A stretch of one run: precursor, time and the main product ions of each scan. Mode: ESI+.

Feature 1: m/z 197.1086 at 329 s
- major (> 30 %): 70.0287, 98.0279, 124.0842, 154.0490, 169.1117, 197.1087
- moderate (5–30 %): 98.9440, 99.0318, 100.0466, 110.0325, 137.0444, 141.1118, 149.0813, 153.0430, 155.0536, 180.0812, 195.0908

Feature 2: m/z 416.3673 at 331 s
- major (> 30 %): 283.2486, 297.2664
- moderate (5–30 %): 284.2516, 298.2693, 416.3663
- minor (≤ 5 %): 119.0570

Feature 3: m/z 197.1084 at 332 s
- major (> 30 %): 70.0293, 98.0280, 124.0843, 154.0492, 197.1082
- moderate (5–30 %): 72.0457, 97.0091, 100.0455, 125.0453, 141.1121, 149.0835, 153.0403, 155.0538, 169.1102, 180.0779
- minor (≤ 5 %): 96.0513, 112.0835

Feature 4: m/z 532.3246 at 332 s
- major (> 30 %): 311.2835
- moderate (5–30 %): 70.0281, 102.0607, 127.0577, 155.0577, 229.1378, 312.2871, 387.2916, 408.3368, 529.3453, 532.3236
- minor (≤ 5 %): 142.0573, 183.1260, 228.1034, 230.1423

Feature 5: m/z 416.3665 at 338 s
- major (> 30 %): 132.0746, 311.2831
- moderate (5–30 %): 114.0626, 133.0781, 150.0877, 283.2499, 312.2857, 416.3676
- minor (≤ 5 %): 88.0422

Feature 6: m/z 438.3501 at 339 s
- major (> 30 %): 132.0750, 438.3502
- moderate (5–30 %): 133.0763, 183.1271, 229.1376, 395.1562
- minor (≤ 5 %): 70.0331

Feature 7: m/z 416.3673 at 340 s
- major (> 30 %): 132.0751, 311.2831
- moderate (5–30 %): 114.0617, 133.0780, 150.0886, 312.2864, 416.3664
- minor (≤ 5 %): 88.0426

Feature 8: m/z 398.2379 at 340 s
- major (> 30 %): 398.2376
- minor (≤ 5 %): 95.0531, 109.0684, 283.2516, 396.1629, 396.2213

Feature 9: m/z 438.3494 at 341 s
- major (> 30 %): 132.0746, 438.3501
- moderate (5–30 %): 133.0793, 159.0921, 229.1360, 395.1566, 396.1589, 398.2364
- minor (≤ 5 %): 309.2675, 326.1894

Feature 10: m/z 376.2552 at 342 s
- major (> 30 %): 119.0568, 145.0757, 159.0928
- moderate (5–30 %): 86.0270, 117.0410, 120.0584, 131.0582, 146.0787, 160.0959
- minor (≤ 5 %): 185.1104, 376.2560

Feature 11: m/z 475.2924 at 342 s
- major (> 30 %): 251.0313, 307.0971, 363.1625
- moderate (5–30 %): 252.0347, 308.1008, 364.1678
- minor (≤ 5 %): 419.2297

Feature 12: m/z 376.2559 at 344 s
- major (> 30 %): 119.0568, 145.0757, 159.0933
- moderate (5–30 %): 86.0262, 117.0410, 120.0598, 131.0578, 146.0783, 160.0963, 185.1096, 376.2550
- minor (≤ 5 %): 91.0205

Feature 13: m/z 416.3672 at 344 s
- major (> 30 %): 132.0746, 311.2821, 312.2852
- moderate (5–30 %): 114.0622, 133.0784, 150.0882, 416.3655
- minor (≤ 5 %): 70.0296

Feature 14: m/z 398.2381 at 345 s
- major (> 30 %): 398.2371
- minor (≤ 5 %): 396.2134

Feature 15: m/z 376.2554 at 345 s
- major (> 30 %): 119.0572, 145.0764, 159.0935
- moderate (5–30 %): 86.0269, 117.0409, 120.0576, 130.9743, 131.0582, 133.0776, 146.0796, 160.0967, 166.0630, 190.1011, 204.1531
- minor (≤ 5 %): 91.0230, 103.0219, 129.0422, 171.0968

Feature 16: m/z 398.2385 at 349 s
- major (> 30 %): 398.2377
- moderate (5–30 %): 119.0558, 311.2823

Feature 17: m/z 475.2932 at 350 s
- major (> 30 %): 251.0301, 307.0973, 363.1638
- moderate (5–30 %): 252.0342, 308.0999, 364.1672, 419.2258

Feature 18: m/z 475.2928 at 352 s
- major (> 30 %): 251.0313, 307.0969, 363.1631
- moderate (5–30 %): 252.0348, 308.1021, 364.1644

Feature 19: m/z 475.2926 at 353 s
- major (> 30 %): 251.0313, 307.0978, 363.1622
- moderate (5–30 %): 252.0339, 308.0991, 364.1668

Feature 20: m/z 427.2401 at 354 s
- major (> 30 %): 311.2826, 427.2401
- moderate (5–30 %): 167.0824, 188.9933, 211.1280, 215.1197, 301.1241, 312.2848, 315.1084, 325.3009

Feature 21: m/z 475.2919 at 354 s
- major (> 30 %): 251.0313, 307.0963, 363.1627
- moderate (5–30 %): 229.1406, 252.0360, 308.1024, 364.1640
- minor (≤ 5 %): 70.0300

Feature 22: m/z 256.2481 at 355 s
- major (> 30 %): 256.2482
- moderate (5–30 %): 88.0417, 102.0583, 116.0785, 130.0982, 130.9745, 155.0378, 195.0926
- minor (≤ 5 %): 186.1644

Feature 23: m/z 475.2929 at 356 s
- major (> 30 %): 251.0313, 307.0983, 363.1621
- moderate (5–30 %): 229.1387, 252.0351, 308.1047, 364.1644, 473.3329
- minor (≤ 5 %): 311.2897, 419.2267

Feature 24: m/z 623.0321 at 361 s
- major (> 30 %): 477.9845, 540.0038, 558.0149, 623.0314
- moderate (5–30 %): 289.9304, 331.9441, 351.9503, 393.9622, 413.9689, 415.9666, 455.9831, 457.9759, 475.9893, 541.0032
- minor (≤ 5 %): 290.9151

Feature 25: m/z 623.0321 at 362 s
- major (> 30 %): 477.9850, 540.0035, 558.0147, 623.0312
- moderate (5–30 %): 269.9228, 287.9355, 289.9306, 291.9247, 331.9437, 351.9492, 393.9623, 413.9702, 415.9659, 455.9830, 457.9759, 475.9883, 541.0057
- minor (≤ 5 %): 125.9632, 290.9151, 329.9468, 353.9469, 373.9562

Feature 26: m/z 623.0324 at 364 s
- major (> 30 %): 477.9855, 540.0045, 558.0150, 623.0320
- moderate (5–30 %): 125.9639, 289.9313, 291.9266, 331.9437, 333.9394, 351.9501, 353.9469, 393.9626, 395.9608, 413.9698, 415.9649, 455.9830, 457.9803, 475.9900, 541.0059
- minor (≤ 5 %): 269.9238, 287.9344, 290.9154, 309.9394, 373.9555, 478.9844

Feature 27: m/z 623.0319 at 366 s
- major (> 30 %): 477.9864, 540.0039, 558.0159, 623.0312
- moderate (5–30 %): 289.9300, 331.9440, 333.9390, 351.9500, 353.9463, 393.9624, 413.9698, 415.9659, 455.9828, 457.9781, 475.9895, 541.0042
- minor (≤ 5 %): 269.9233, 287.9344, 290.9135, 352.9379, 395.9594, 478.9852

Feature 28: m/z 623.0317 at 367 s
- major (> 30 %): 477.9852, 540.0037, 558.0140, 623.0317
- moderate (5–30 %): 269.9224, 289.9306, 329.9464, 331.9452, 351.9514, 353.9453, 393.9637, 413.9699, 415.9655, 455.9828, 457.9776, 475.9905, 478.9827, 541.0070
- minor (≤ 5 %): 125.9638, 290.9151, 291.9260, 311.9356, 333.9390, 373.9569, 395.9594, 559.0200

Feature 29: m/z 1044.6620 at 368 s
- major (> 30 %): 1044.6642

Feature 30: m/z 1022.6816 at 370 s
- major (> 30 %): 227.1579, 441.2655, 469.3233, 582.4092, 685.4509, 686.4545, 1022.6818
- moderate (5–30 %): 86.0620, 199.1598, 201.1046, 245.1684, 326.2310, 328.1744, 338.2217, 342.1913, 356.2343, 360.2078, 442.2745, 451.3117, 452.3165, 455.2804, 459.2768, 470.3256, 554.3502, 564.4015, 583.4099, 663.4664, 667.4425, 681.4778, 697.4398, 796.5092, 827.4359, 909.5978, 910.5991, 994.6885, 1004.6758

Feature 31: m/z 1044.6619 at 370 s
- major (> 30 %): 1044.6617
- minor (≤ 5 %): 931.6014

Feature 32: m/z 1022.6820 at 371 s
- major (> 30 %): 441.2639, 685.4523, 1022.6821
- moderate (5–30 %): 172.9987, 199.1629, 227.1559, 229.0990, 245.1706, 326.2315, 328.1761, 338.2248, 339.2338, 342.1896, 356.2326, 360.2019, 442.2738, 451.3170, 469.3239, 470.3315, 554.3464, 555.3538, 564.4020, 572.3631, 582.4088, 663.4618, 667.4413, 681.4910, 686.4570, 687.4548, 781.4576, 794.5669, 827.4342, 828.4402, 909.6127, 994.6860, 1004.6646

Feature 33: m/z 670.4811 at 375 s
- major (> 30 %): 142.0007, 283.2484, 311.2842, 634.4568, 652.4701, 653.4749
- moderate (5–30 %): 113.0280, 115.0570, 123.0902, 141.0651, 183.1299, 205.1759, 212.0819, 229.1392, 244.1130, 284.2592, 312.2894, 351.2910, 440.2483, 473.2741, 474.2713, 495.4022, 495.4402, 496.4020, 511.4445, 593.4301, 594.4327, 635.4685, 636.4570, 654.4731, 667.5526, 668.6219, 670.4777

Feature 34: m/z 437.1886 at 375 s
- major (> 30 %): 437.1885
- moderate (5–30 %): 183.1272, 211.1230, 229.1356

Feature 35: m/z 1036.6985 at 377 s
- major (> 30 %): 328.1762, 441.2654, 685.4507, 686.4542, 1036.6978
- moderate (5–30 %): 86.0631, 199.1611, 201.1054, 227.1569, 229.1003, 245.1687, 326.2347, 342.1929, 352.2387, 360.2046, 370.2527, 395.2584, 442.2691, 455.2826, 459.2755, 465.3285, 483.3401, 484.3430, 526.3567, 554.3553, 578.4132, 596.4262, 597.4270, 667.4443, 687.4529, 695.4969, 711.4583, 923.6113, 1008.7095, 1018.6855, 1019.6890

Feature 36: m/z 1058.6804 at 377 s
- major (> 30 %): 1058.6786
- minor (≤ 5 %): 707.4376

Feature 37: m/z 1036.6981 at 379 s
- major (> 30 %): 441.2643, 483.3398, 685.4510, 686.4545, 1036.6942
- moderate (5–30 %): 86.0634, 199.1604, 227.1575, 229.1028, 245.1713, 326.2362, 328.1766, 342.1935, 352.2400, 360.2045, 370.2498, 395.2567, 423.2553, 442.2711, 455.2759, 465.3255, 526.3553, 554.3536, 572.3655, 578.4130, 586.3835, 596.4260, 597.4308, 667.4423, 695.4963, 711.4598, 810.5220, 923.6164, 924.6046, 1018.6802, 1019.6904

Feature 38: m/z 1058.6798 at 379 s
- major (> 30 %): 1058.6788
- minor (≤ 5 %): 1058.5603

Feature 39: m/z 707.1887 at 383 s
- major (> 30 %): 707.1898
- minor (≤ 5 %): 116.0413, 356.0545, 381.2940, 705.5091

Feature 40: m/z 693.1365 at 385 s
- major (> 30 %): 675.1238, 693.1376
- moderate (5–30 %): 194.9836, 311.2819, 676.1326, 677.1195, 678.1262
- minor (≤ 5 %): 309.2637, 381.2839, 420.9945, 577.5078, 691.2924

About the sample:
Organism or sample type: Roseomonas sp.
Acquired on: impact HD
This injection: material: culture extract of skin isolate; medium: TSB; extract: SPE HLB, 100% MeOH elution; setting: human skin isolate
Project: Human Skin Microbiome Isolates
